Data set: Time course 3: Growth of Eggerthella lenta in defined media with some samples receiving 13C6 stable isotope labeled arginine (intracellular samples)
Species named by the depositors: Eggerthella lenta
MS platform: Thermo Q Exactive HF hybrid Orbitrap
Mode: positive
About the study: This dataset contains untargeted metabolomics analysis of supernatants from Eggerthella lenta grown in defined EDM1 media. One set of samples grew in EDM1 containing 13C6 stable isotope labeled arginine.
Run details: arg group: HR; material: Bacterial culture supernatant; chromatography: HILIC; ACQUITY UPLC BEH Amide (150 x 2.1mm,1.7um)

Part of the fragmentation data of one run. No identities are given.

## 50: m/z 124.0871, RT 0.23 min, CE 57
++++ >60%: m/z 56.4777	63.0333

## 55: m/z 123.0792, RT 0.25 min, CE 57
++++ >60%: m/z 58.9441	83.6558	98.0766

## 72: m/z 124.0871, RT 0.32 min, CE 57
++++ >60%: m/z 60.8444	83.1113	87.7952

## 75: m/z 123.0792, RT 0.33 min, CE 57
++++ >60%: m/z 55.1720	62.2267	83.9818	93.5704	111.8766

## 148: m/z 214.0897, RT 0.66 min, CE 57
++++ >60%: m/z 169.8077	175.1543

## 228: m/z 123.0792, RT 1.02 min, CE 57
++++ >60%: m/z 64.8006	75.7931

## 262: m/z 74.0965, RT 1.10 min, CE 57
++++ >60%: m/z 74.0966

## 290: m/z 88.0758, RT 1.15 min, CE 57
++++ >60%: m/z 88.0758
+ <5%: m/z 56.0498

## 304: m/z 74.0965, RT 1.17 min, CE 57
++++ >60%: m/z 74.0965
+ <5%: m/z 74.0601

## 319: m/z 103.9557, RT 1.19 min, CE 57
++++ >60%: m/z 62.9293

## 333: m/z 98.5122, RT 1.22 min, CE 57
++++ >60%: m/z 56.9425	72.9372
+++ 25-60%: m/z 55.9347	90.9478
++ 5-25%: m/z 57.9351
+ <5%: m/z 57.9429	73.9376

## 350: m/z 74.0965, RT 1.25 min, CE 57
++++ >60%: m/z 74.0966
+ <5%: m/z 56.0498

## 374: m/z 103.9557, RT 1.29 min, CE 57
++++ >60%: m/z 62.9293

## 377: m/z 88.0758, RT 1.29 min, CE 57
++++ >60%: m/z 88.0758
+ <5%: m/z 88.1122

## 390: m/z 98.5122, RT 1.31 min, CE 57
++++ >60%: m/z 56.9425	72.9373
+++ 25-60%: m/z 55.9347	90.9479
++ 5-25%: m/z 57.9351
+ <5%: m/z 73.9377

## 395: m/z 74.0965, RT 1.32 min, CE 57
++++ >60%: m/z 74.0966
+ <5%: m/z 56.0498

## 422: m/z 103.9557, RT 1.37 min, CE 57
++++ >60%: m/z 62.9293

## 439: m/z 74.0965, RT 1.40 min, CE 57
++++ >60%: m/z 74.0966
+ <5%: m/z 56.0499

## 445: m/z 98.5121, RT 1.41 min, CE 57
++++ >60%: m/z 56.9425	72.9373
+++ 25-60%: m/z 55.9347
++ 5-25%: m/z 57.9351	90.9478
+ <5%: m/z 57.9430	70.0653

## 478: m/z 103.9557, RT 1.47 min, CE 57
++++ >60%: m/z 62.9293

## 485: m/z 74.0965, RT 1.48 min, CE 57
++++ >60%: m/z 74.0966
+ <5%: m/z 74.0603

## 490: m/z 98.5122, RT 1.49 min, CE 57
++++ >60%: m/z 56.9425	72.9373
+++ 25-60%: m/z 55.9347	90.9479
++ 5-25%: m/z 57.9351
+ <5%: m/z 57.9430	70.0654	73.9378

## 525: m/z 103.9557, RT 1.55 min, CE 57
++++ >60%: m/z 62.9293

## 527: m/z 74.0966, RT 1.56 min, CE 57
++++ >60%: m/z 74.0966
+ <5%: m/z 56.0497

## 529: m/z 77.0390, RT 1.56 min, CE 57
++++ >60%: m/z 63.9980
++ 5-25%: m/z 61.0109	62.0189
+ <5%: m/z 62.9902

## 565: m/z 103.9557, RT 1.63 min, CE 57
++++ >60%: m/z 62.9293

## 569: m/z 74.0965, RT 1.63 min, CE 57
++++ >60%: m/z 74.0966
+ <5%: m/z 74.0603

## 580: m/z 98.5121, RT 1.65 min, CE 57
++++ >60%: m/z 56.9425	72.9373
+++ 25-60%: m/z 55.9347	90.9479
++ 5-25%: m/z 57.9351
+ <5%: m/z 57.9429	70.0652	73.9378

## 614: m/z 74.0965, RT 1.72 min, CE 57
++++ >60%: m/z 74.0965
+ <5%: m/z 74.0603

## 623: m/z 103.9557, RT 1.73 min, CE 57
++++ >60%: m/z 62.9293
